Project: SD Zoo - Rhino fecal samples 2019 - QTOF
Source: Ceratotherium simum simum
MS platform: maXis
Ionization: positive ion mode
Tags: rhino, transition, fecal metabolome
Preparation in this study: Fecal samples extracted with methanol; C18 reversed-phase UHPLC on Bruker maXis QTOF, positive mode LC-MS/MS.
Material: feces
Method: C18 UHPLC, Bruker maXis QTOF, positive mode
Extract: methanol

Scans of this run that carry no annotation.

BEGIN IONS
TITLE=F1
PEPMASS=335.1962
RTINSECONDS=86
91.0572 5
107.0505 19
144.0803 8
146.0637 7
149.0603 12
206.1183 100
207.1195 15
224.0986 5
275.1760 18
335.1966 10
END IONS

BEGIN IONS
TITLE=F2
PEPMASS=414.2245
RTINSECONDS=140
96.0689 5
109.0754 11
110.0717 19
126.1037 13
156.0768 13
170.0927 29
340.2000 7
368.2184 9
370.2395 11
414.2234 100
END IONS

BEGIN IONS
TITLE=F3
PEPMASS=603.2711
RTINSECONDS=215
227.0598 23
245.0709 40
246.0747 5
263.0812 57
264.0846 5
281.0910 4
415.1649 100
416.1683 22
417.1694 4
433.1769 5
END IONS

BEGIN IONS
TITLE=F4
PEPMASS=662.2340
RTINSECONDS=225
249.0925 3
253.0868 3
267.1028 22
268.1066 4
285.1134 3
295.0976 100
296.1013 20
297.1038 3
313.1084 11
314.1125 2
END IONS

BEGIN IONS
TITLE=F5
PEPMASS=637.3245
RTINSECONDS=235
287.1413 13
303.1354 6
305.1510 12
343.1669 40
344.1747 100
345.1774 22
469.2578 20
470.2633 7
512.2422 14
637.3251 35
END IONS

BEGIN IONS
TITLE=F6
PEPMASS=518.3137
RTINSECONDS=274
101.0597 2
246.1148 2
354.2449 2
382.2413 6
400.2506 11
401.2543 4
418.2624 4
475.3177 2
516.2980 3
518.3146 100
END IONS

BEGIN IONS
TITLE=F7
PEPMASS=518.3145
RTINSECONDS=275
101.0613 3
382.2384 6
400.2503 9
401.2538 3
418.2607 7
475.3213 2
498.2939 2
502.3170 2
516.2985 4
518.3145 100
END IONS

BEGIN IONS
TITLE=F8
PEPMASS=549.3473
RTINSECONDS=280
299.1776 44
300.1854 100
301.1887 23
424.2630 10
425.2705 19
426.2730 9
547.3489 3
549.3466 31
END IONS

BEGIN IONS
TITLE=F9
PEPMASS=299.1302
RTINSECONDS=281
107.0498 46
133.0665 11
147.0805 11
159.0808 8
195.0812 23
197.0609 8
211.0763 28
212.0836 100
213.0893 17
225.0926 9
END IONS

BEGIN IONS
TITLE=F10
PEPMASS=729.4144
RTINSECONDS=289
269.1082 10
287.1181 17
288.1226 2
305.1299 46
306.1328 5
323.1397 4
499.2616 100
500.2650 27
501.2672 5
517.2706 3
END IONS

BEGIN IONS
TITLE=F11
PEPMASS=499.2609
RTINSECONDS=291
269.1088 53
287.1190 62
305.1299 100
306.1339 15
386.2700 45
404.2805 43
454.2996 11
497.2556 13
497.2932 11
499.2611 16
END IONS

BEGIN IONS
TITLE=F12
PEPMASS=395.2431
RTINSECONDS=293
81.0714 13
133.1014 8
165.0555 11
189.1311 11
221.1181 10
337.2007 14
377.2311 8
377.3160 9
393.2281 10
395.2428 100
END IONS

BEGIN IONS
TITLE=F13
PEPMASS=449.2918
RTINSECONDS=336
97.0654 10
107.0884 9
135.1172 9
147.1197 12
149.0980 14
157.1029 9
159.1166 11
446.2595 9
447.3130 9
449.2919 100
END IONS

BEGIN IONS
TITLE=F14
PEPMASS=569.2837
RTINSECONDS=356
135.0811 3
197.0816 3
237.1107 4
256.1336 8
281.1279 3
299.1377 3
311.1020 3
567.2658 13
567.3121 5
569.2807 100
END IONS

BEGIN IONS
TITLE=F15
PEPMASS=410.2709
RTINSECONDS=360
84.0812 3
98.9846 4
155.0103 8
238.2556 100
239.2581 19
256.2665 25
257.2703 5
336.2331 4
392.2590 4
410.2692 5
END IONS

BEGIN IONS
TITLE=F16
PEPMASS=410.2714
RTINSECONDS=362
98.9836 4
137.0602 4
155.0134 4
237.1095 4
238.2554 100
239.2585 23
256.2668 21
257.2701 6
408.3167 4
410.2708 6
END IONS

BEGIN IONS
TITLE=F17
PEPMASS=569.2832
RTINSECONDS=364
133.1006 4
209.0797 4
509.2579 8
510.2733 4
538.2614 4
541.2911 5
567.2704 6
567.3306 5
567.3611 6
569.2819 100
END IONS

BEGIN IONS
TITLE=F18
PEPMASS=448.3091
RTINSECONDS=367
93.0733 7
107.0854 13
133.1057 7
149.1348 8
218.1102 8
236.1642 23
350.2311 16
363.2521 13
445.3008 8
448.3069 100
END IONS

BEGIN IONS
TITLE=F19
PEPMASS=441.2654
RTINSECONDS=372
98.9848 48
119.0873 6
155.0124 100
173.0223 11
248.9751 11
295.1584 8
299.2622 30
300.2657 8
383.1854 6
441.2620 8
END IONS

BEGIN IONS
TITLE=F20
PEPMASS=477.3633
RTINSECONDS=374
95.0842 8
107.0880 10
109.1004 15
121.1005 7
133.1033 10
149.0974 100
150.0994 11
165.0911 9
441.3506 8
475.3178 17
END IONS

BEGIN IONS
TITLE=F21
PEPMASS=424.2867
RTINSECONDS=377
131.0895 3
155.0129 5
161.1315 4
252.2710 100
253.2755 11
270.2813 15
271.2858 4
350.2486 7
406.2710 4
424.2922 5
END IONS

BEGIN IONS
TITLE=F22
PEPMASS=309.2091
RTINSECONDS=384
107.0862 7
123.0454 6
149.0964 6
151.1137 7
165.0926 100
166.0958 11
193.1232 18
237.1114 6
291.2000 6
307.1552 6
END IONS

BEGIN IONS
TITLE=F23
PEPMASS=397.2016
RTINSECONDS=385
95.0865 11
109.1021 6
123.0429 6
123.0819 8
123.1177 5
145.1039 6
147.1204 7
179.0693 6
237.1109 10
397.2044 100
END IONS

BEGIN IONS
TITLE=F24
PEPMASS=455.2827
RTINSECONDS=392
81.0717 4
98.9856 26
105.0716 5
109.1010 7
147.1193 5
155.0117 100
169.1025 4
229.0494 6
269.1382 5
313.2777 4
END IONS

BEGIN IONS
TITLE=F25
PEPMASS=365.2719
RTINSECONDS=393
93.0705 3
107.0884 3
123.0820 6
165.0927 4
207.1422 3
237.1132 3
337.0691 4
347.2642 14
363.2509 3
365.2721 100
END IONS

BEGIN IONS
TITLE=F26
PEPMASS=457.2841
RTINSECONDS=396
98.9837 17
107.0844 5
109.1027 4
139.0780 4
147.1188 5
149.1016 4
155.0119 67
173.0210 6
455.3182 63
457.2834 100
END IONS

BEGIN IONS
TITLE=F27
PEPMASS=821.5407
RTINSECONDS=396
120.0822 68
243.1382 30
247.1476 40
317.1911 100
416.2591 94
417.2618 29
489.2778 36
529.3417 28
757.5186 97
758.5188 46
END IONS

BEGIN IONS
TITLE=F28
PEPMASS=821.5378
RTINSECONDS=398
120.0822 35
219.1527 35
247.1466 26
317.1891 89
416.2587 88
417.2611 19
529.3441 29
659.3912 15
757.5163 100
758.5224 44
END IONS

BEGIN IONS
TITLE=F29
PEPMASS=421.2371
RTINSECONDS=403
141.0906 6
146.9838 42
203.0456 8
221.0574 21
238.1807 7
256.1917 8
321.1453 59
322.1534 9
419.1904 7
421.2362 100
END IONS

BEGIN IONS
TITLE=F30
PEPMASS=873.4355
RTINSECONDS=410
133.0854 5
224.1033 3
365.2029 3
397.1859 3
399.2072 3
499.3415 3
772.5093 3
870.5790 4
873.4366 100
END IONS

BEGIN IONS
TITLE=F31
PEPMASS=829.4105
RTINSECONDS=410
179.1072 6
223.1505 5
247.2066 6
323.2087 6
329.1613 5
459.2247 5
494.2635 5
793.4855 13
793.9791 8
829.4062 100
END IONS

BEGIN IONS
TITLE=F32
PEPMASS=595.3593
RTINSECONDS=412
89.0608 18
177.1177 12
237.1141 13
388.2028 14
566.0037 21
566.3403 21
566.6633 12
567.2688 18
593.3868 14
595.3562 100
END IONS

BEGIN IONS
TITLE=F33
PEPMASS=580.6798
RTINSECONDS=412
121.0649 20
133.0879 17
237.1135 12
451.2283 17
529.3177 18
539.2764 13
551.3303 15
551.9976 10
579.0093 10
580.6784 100
END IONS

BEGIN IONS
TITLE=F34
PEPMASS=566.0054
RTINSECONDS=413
144.0789 17
177.1134 13
407.2068 12
451.2390 12
529.3306 12
536.6500 17
563.3751 12
563.9977 16
564.3351 44
566.0042 100
END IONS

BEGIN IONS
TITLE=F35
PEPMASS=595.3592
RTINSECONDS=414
89.0614 11
133.0895 10
388.2073 20
451.2269 9
539.2842 12
566.3410 9
567.2659 29
593.3424 14
593.4142 12
595.3587 100
END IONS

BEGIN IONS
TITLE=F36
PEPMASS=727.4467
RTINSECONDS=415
89.0614 3
133.0875 5
144.0793 3
177.1148 4
247.2107 3
683.4158 5
683.9198 3
724.5363 3
725.5427 3
727.4437 100
END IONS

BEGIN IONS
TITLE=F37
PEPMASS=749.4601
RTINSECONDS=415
89.0606 2
133.0893 6
177.1138 5
247.2077 3
291.2360 3
495.2631 2
746.4381 3
747.4559 2
747.5432 2
749.4577 100
END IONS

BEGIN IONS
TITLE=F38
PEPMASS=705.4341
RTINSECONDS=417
89.0626 3
121.0658 3
123.0434 3
133.0873 5
165.0916 2
385.1872 2
661.4127 3
702.4380 3
703.4470 5
705.4320 100
END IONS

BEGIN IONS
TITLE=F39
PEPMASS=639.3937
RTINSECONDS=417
89.0614 3
121.0665 4
133.0871 3
251.1321 2
341.2131 9
357.2354 3
595.3765 2
636.3878 3
637.4464 8
639.3917 100
END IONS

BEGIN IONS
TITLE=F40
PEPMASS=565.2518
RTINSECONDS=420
492.2236 1
493.2678 1
494.2697 1
506.2370 4
507.2340 1
521.2582 2
522.2523 1
537.2571 2
538.2513 1
565.2513 100
END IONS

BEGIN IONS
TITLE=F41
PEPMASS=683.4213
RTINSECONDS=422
89.0620 52
137.0576 55
139.1132 52
255.1216 47
345.2402 73
351.1706 47
451.2353 47
639.3847 68
680.4284 61
681.4709 100
END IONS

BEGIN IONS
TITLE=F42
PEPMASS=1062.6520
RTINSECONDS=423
319.1968 1
355.1262 1
758.4180 1
1059.6490 1
1062.6493 100
END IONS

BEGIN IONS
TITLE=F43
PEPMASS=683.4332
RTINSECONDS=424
119.0510 5
177.1294 7
237.1124 6
323.1491 7
335.1859 6
385.1863 7
680.4318 5
681.3494 5
681.4953 9
683.4365 100
END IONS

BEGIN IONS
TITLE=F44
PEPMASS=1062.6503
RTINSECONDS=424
345.2385 1
1062.6514 100
END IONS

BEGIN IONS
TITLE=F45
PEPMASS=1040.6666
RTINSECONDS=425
489.2599 22
602.3414 34
603.3467 13
715.4308 42
716.4282 14
828.5125 34
829.5143 16
941.5978 39
942.6038 20
1040.6683 100
END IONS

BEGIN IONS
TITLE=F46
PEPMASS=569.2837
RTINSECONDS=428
209.0815 5
479.2527 11
480.2554 5
551.2709 10
566.2534 21
566.3784 5
567.2635 20
567.3681 9
567.4094 5
569.2842 100
END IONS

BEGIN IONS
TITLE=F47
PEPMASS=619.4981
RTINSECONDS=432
321.2441 100
322.2478 21
323.2512 2
455.9943 2
477.9967 4
540.0137 10
558.0216 4
END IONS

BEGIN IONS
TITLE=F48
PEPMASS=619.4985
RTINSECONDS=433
321.2446 100
322.2471 22
331.9597 3
393.9768 5
413.9853 4
455.9926 5
475.9990 5
477.9945 10
540.0124 23
558.0226 8
END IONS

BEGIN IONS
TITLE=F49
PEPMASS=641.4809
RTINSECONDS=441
209.0764 8
343.2260 100
344.2282 20
385.1919 7
554.2634 10
581.2391 11
623.2584 9
639.4183 11
639.4692 24
641.4784 7
END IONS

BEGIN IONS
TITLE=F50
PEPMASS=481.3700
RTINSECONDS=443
123.0428 8
179.0711 5
223.0932 9
237.1105 10
251.1293 6
295.1650 6
478.3434 5
479.2682 7
479.3589 5
481.3719 100
END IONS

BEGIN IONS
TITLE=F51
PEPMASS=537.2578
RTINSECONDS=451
283.2701 7
311.1477 7
340.3257 13
440.2303 7
449.2068 6
464.2304 25
465.2359 10
509.2688 7
535.3570 9
537.2546 100
END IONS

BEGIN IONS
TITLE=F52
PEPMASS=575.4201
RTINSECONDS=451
123.0449 3
137.0571 4
181.0866 3
239.1182 4
291.1239 3
535.2787 30
536.2827 8
555.2520 4
573.3923 4
575.4189 100
END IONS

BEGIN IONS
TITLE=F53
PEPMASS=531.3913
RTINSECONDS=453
123.0433 12
181.0857 5
197.0784 5
211.0916 6
223.0961 5
237.1087 5
267.1241 4
528.3897 5
529.3498 5
531.3918 100
END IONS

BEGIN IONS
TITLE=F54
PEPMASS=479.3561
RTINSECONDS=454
121.0675 2
123.0419 4
132.0844 3
141.0546 3
181.0866 2
235.1318 2
479.3546 100
END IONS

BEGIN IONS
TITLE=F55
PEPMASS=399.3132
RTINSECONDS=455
83.0495 6
107.0814 5
123.0425 8
123.0790 6
125.0974 5
137.0586 7
147.1173 7
209.0827 12
279.2014 7
399.3119 100
END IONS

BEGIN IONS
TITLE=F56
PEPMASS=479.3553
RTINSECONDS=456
109.1016 3
121.0678 2
123.0423 3
123.0812 2
137.0575 3
168.0727 3
193.0892 3
307.1154 2
476.2926 3
479.3565 100
END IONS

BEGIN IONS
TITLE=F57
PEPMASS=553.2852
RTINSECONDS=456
181.0885 4
237.1127 6
462.2494 5
523.2683 5
535.2797 10
550.6390 5
551.2745 38
551.3519 5
551.3877 9
553.2876 100
END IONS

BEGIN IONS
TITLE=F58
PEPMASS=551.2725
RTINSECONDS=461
454.2406 2
478.2422 15
479.2452 5
491.2479 1
523.2803 6
524.2830 1
533.2680 3
534.2658 2
536.2461 2
551.2719 100
END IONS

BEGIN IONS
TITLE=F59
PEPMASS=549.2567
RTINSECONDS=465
375.1772 8
421.2466 8
433.2096 6
449.2416 5
478.2435 18
493.2640 11
521.2609 44
522.2628 14
523.2753 8
549.2561 100
END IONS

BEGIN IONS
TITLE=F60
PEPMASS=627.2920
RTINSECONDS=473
468.2584 12
523.2752 15
538.2639 13
539.2689 11
540.2802 46
541.2847 17
567.2659 32
568.2725 20
625.2725 13
627.2890 100
END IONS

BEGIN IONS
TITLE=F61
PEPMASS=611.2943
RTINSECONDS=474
533.2628 9
549.2567 15
550.2626 11
551.2658 8
552.2778 13
561.2585 12
593.2888 13
594.2931 7
609.2779 36
611.2957 100
END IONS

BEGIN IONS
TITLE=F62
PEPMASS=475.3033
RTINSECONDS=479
251.0491 96
252.0529 14
307.1128 100
308.1155 20
363.1771 72
364.1794 19
365.1817 2
419.2390 5
420.2440 2
END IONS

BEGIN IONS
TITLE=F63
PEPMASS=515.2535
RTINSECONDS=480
97.0700 21
123.0429 37
164.0828 21
181.0897 25
237.1133 20
251.0504 29
307.1142 70
363.1776 100
364.1827 40
419.2417 27
END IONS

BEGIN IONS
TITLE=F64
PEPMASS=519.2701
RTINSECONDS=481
155.0708 2
251.0529 3
307.1129 6
308.1109 2
363.1785 5
462.2506 3
493.2622 3
517.3551 3
517.3879 3
519.2670 100
END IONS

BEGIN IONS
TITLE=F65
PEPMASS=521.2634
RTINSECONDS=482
433.2038 1
449.2765 4
462.2506 4
463.2509 2
493.2262 1
493.2672 4
494.2747 2
519.2693 28
519.3773 1
521.2615 100
END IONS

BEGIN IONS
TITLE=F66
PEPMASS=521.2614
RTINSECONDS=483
433.2095 1
434.2496 1
449.2743 3
462.2488 5
463.2491 2
493.2685 3
494.2632 2
506.2369 1
519.2694 15
521.2613 100
END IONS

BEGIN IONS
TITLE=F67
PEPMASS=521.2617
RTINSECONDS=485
449.2731 3
450.2837 2
462.2495 6
463.2513 3
493.2682 4
494.2657 4
506.2406 3
519.2689 28
519.3802 2
521.2620 100
END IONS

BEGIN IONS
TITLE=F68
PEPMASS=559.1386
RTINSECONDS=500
123.0428 7
163.0744 6
181.0847 6
195.1015 7
223.0953 6
237.1147 5
301.0565 5
357.0700 7
557.4184 5
559.1371 100
END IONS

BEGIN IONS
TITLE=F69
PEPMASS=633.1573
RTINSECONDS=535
123.0443 7
181.0851 8
197.0802 7
223.0648 5
295.1550 5
301.0659 5
311.1487 6
356.0677 6
357.0681 6
633.1553 100
END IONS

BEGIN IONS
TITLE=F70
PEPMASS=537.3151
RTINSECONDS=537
181.0851 7
209.0811 7
237.1142 14
251.1240 10
282.2858 6
293.1381 6
309.1469 8
535.2809 14
535.4075 7
537.3156 100
END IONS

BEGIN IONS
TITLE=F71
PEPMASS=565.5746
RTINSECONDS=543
181.0877 10
193.0852 11
281.3023 19
282.2823 100
283.2856 21
299.3023 14
310.3139 90
311.3156 22
327.3427 17
563.3441 12
END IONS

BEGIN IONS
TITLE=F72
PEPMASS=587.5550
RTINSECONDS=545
123.0425 10
137.0600 5
138.0655 5
209.0828 9
211.0933 5
237.1104 13
267.1252 6
309.1357 5
585.4052 5
587.5536 100
END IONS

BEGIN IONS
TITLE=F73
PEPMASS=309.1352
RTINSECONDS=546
88.0775 100
100.0770 43
102.0910 42
123.0434 46
179.0697 80
237.1113 73
249.1134 77
251.1284 43
307.1581 51
309.1332 79
END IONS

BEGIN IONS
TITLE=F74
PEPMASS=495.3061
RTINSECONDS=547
123.0416 18
179.0696 11
184.8908 9
193.0853 9
197.0814 10
237.1124 23
251.1317 15
311.1469 8
493.2419 8
495.3086 100
END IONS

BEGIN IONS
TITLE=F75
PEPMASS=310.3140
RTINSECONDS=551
93.0711 66
100.0768 83
121.0629 62
121.1020 65
123.0428 52
137.0589 63
181.0869 100
237.1154 97
251.1256 92
253.1478 55
END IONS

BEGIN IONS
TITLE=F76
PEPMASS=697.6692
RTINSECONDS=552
123.0452 10
137.0578 8
193.0848 11
195.1016 12
237.1116 17
309.1323 9
327.1465 8
360.3269 100
361.3323 19
367.1794 9
END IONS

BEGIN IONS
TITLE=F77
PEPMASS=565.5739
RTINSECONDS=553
209.0802 7
281.2977 20
282.2831 99
283.2877 16
299.3064 23
300.3131 7
309.3293 19
310.3132 100
311.3173 24
327.3416 20
END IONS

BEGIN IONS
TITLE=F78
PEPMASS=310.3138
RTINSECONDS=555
93.0720 29
95.0863 30
107.0871 44
121.0647 37
179.0705 100
181.0843 56
195.0983 35
237.1136 58
251.1331 76
253.1055 43
END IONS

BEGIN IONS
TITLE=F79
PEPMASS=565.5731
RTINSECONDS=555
281.2980 15
282.2822 99
283.2874 18
299.3124 20
309.3304 21
310.3150 100
311.3163 17
327.3420 22
328.3432 7
565.5684 7
END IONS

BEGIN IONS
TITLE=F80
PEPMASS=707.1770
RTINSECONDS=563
123.0440 3
137.0559 3
181.0846 2
223.0656 2
255.1211 2
299.0667 3
307.1549 2
355.0724 4
357.0733 2
707.1772 100
END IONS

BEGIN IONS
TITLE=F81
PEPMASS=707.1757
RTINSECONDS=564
123.0424 3
195.0983 2
197.0794 4
223.0650 3
255.1238 2
267.1253 3
285.0128 3
295.1544 2
355.0753 4
707.1758 100
END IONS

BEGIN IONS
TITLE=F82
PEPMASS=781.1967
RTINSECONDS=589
123.0402 5
137.0586 3
195.1044 3
237.1123 4
295.1534 5
311.1514 3
355.0761 4
357.0793 5
361.0309 3
781.1946 100
END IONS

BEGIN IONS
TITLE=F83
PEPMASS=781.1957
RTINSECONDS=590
123.0424 6
237.1097 4
263.1266 3
299.0638 3
301.0629 3
311.1478 4
355.0739 6
357.0729 8
361.0347 3
781.1963 100
END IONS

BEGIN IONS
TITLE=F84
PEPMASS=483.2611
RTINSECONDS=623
123.0423 55
179.0701 36
181.0851 30
193.0843 34
197.0799 30
209.0814 36
237.1120 100
295.1542 57
481.2483 37
481.2811 34
END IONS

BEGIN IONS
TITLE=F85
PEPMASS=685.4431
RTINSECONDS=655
123.0413 4
181.0869 4
195.1007 2
237.1120 2
251.1286 3
295.1531 3
329.1581 2
385.1885 4
683.3994 3
685.4409 100
END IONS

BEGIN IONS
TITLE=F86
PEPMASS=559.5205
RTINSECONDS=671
123.0421 6
158.9652 3
177.0883 3
181.0854 3
195.0991 4
197.0797 3
237.1105 4
295.1524 3
311.1496 3
559.5206 100
END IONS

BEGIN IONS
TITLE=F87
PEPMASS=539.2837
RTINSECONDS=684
123.0421 31
195.0986 19
209.0790 16
235.1316 14
237.1119 25
281.2964 16
282.2810 100
283.2831 21
295.1511 16
299.3076 24
END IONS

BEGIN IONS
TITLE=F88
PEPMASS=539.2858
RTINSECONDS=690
123.0426 35
179.0687 23
181.0844 23
197.0789 30
209.0794 22
237.1103 48
282.2811 100
283.2846 27
295.1518 36
537.2661 27
END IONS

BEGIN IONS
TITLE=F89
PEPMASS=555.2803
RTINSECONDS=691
123.0427 69
179.0684 39
181.0850 60
193.0841 54
195.0989 45
235.1325 35
237.1117 100
251.1264 41
552.6357 45
553.3032 51
END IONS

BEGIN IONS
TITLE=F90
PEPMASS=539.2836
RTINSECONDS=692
123.0421 57
179.0685 37
195.0992 30
209.0812 27
237.1108 58
251.1261 33
281.2964 31
282.2795 100
295.1530 51
537.2687 29
END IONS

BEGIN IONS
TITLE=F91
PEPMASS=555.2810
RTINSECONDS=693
123.0420 84
158.9636 55
181.0818 53
195.1001 43
211.0937 37
237.1100 100
251.1300 37
295.1493 58
552.6388 40
553.2734 40
END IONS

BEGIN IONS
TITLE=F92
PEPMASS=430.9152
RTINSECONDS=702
90.9772 59
123.0428 21
137.0578 9
158.9637 100
197.0794 17
209.0782 15
226.9546 12
295.1499 13
297.1301 12
429.2274 9
END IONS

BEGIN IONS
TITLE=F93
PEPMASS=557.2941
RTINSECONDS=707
123.0419 82
158.9654 48
179.0706 45
181.0831 85
195.0992 77
197.0780 44
237.1123 100
295.1555 60
311.1436 44
555.2853 44
END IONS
